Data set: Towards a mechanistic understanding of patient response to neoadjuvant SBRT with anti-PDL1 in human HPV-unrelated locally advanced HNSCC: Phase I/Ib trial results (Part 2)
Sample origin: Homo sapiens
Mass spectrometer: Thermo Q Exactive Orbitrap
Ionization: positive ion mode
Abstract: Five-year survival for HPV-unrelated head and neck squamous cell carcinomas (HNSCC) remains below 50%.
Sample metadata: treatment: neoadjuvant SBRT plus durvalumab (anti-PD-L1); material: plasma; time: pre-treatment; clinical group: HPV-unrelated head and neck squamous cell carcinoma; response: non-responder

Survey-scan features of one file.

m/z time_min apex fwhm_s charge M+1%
362.305 3.20 2.6e3 3 - -
288.633 3.20 2.3e3 5 - -
753.558 3.20 2.1e3 12 - -
431.351 3.20 1.5e3 4 - -
185.988 3.21 1.3e3 5 - -
133.530 3.21 3.4e3 12 - -
544.325 3.21 2.9e3 10 - -
104.107 3.22 1.0e4 2 - -
482.323 3.22 2.1e3 8 - -
106.957 3.22 1.4e3 3 - -
96.922 3.23 7.3e3 7 - -
137.082 3.23 6.9e3 8 - -
123.941 3.23 3.5e3 11 - -
151.097 3.23 3.0e3 4 - -
226.035 3.23 2.4e3 52 - -
139.086 3.23 1.9e3 13 - -
109.022 3.23 1.7e3 8 - -
125.107 3.23 1.6e3 10 - -
797.083 3.23 1.6e3 6 2 126
113.107 3.23 1.4e3 10 - -
201.074 3.23 1.2e3 5 - -
482.404 3.23 1.2e3 6 - -
774.598 3.24 2.4e3 11 - -
125.084 3.24 1.8e3 4 - -
84.057 3.25 1.1e4 4 - -
600.280 3.25 8.8e3 11 - -
139.915 3.25 6.9e3 6 - -
163.001 3.25 4.8e3 13 - -
106.039 3.25 4.6e3 10 - -
837.618 3.25 2.4e3 5 - -
774.541 3.25 2.1e3 9 - -
129.958 3.25 1.6e3 19 - -
196.017 3.25 1.6e3 8 - -
138.066 3.26 1.9e4 4 - -
136.087 3.26 1.7e4 8 - -
108.055 3.26 1.0e4 3 - -
558.295 3.26 6.8e3 4 - -
79.990 3.26 6.4e3 11 - -
148.087 3.26 6.3e3 8 - -
122.924 3.26 5.2e3 4 - -
121.063 3.26 5.1e3 6 - -
132.035 3.26 4.9e3 6 - -
181.930 3.26 4.8e3 9 - -
165.077 3.26 4.6e3 4 - -
135.066 3.26 4.5e3 10 - -
127.086 3.26 4.3e3 3 - -
840.522 3.26 4.1e3 7 - -
110.522 3.26 3.8e3 8 - -
150.103 3.26 3.8e3 10 - -
126.066 3.26 3.1e3 6 - -
602.277 3.26 2.9e3 11 - -
106.950 3.26 2.9e3 11 - -
147.066 3.26 2.9e3 6 - -
104.024 3.26 2.6e3 6 - -
808.076 3.26 2.5e3 5 - -
628.195 3.26 2.3e3 3 - -
182.018 3.26 2.0e3 16 - -
206.894 3.26 2.0e3 8 - -
178.949 3.26 1.8e3 17 - -
798.595 3.26 1.6e3 3 - -
162.127 3.26 1.3e3 4 - -
205.017 3.26 3.1e3 28 - -
796.075 3.26 2.2e3 7 - -
151.123 3.26 1.9e3 15 - -
816.587 3.26 1.9e3 4 - -
169.977 3.26 1.5e3 4 - -
81.045 3.27 1.9e5 2 - -
140.082 3.27 1.2e5 3 1 7
84.064 3.27 9.9e4 6 1 2
99.055 3.27 6.4e4 2 - -
163.098 3.27 4.2e4 4 - -
95.060 3.27 3.9e4 5 - -
85.040 3.27 3.8e4 4 - -
98.071 3.27 3.2e4 3 - -
71.060 3.27 2.7e4 3 - -
122.071 3.27 2.5e4 4 - -
124.050 3.27 1.7e4 4 - -
72.044 3.27 1.4e4 4 - -
138.906 3.27 1.3e4 11 - -
152.082 3.27 1.2e4 4 - -
110.071 3.27 1.1e4 5 - -
100.039 3.27 1.0e4 5 - -
161.082 3.27 1.0e4 8 - -
120.056 3.27 9.7e3 5 - -
96.055 3.27 8.7e3 3 - -
85.076 3.27 7.9e3 4 - -
82.065 3.27 7.7e3 3 - -
135.079 3.27 7.3e3 4 - -
160.074 3.27 6.7e3 4 - -
167.093 3.27 6.5e3 3 - -
150.066 3.27 6.5e3 4 - -
107.060 3.27 5.8e3 4 - -
76.039 3.27 5.4e3 3 - -
174.090 3.27 4.3e3 7 - -
123.092 3.27 3.8e3 21 - -
94.052 3.27 3.7e3 10 - -
125.084 3.27 3.7e3 15 - -
218.103 3.27 3.4e3 7 - -
202.108 3.27 3.3e3 4 - -
604.310 3.27 2.5e3 11 - -
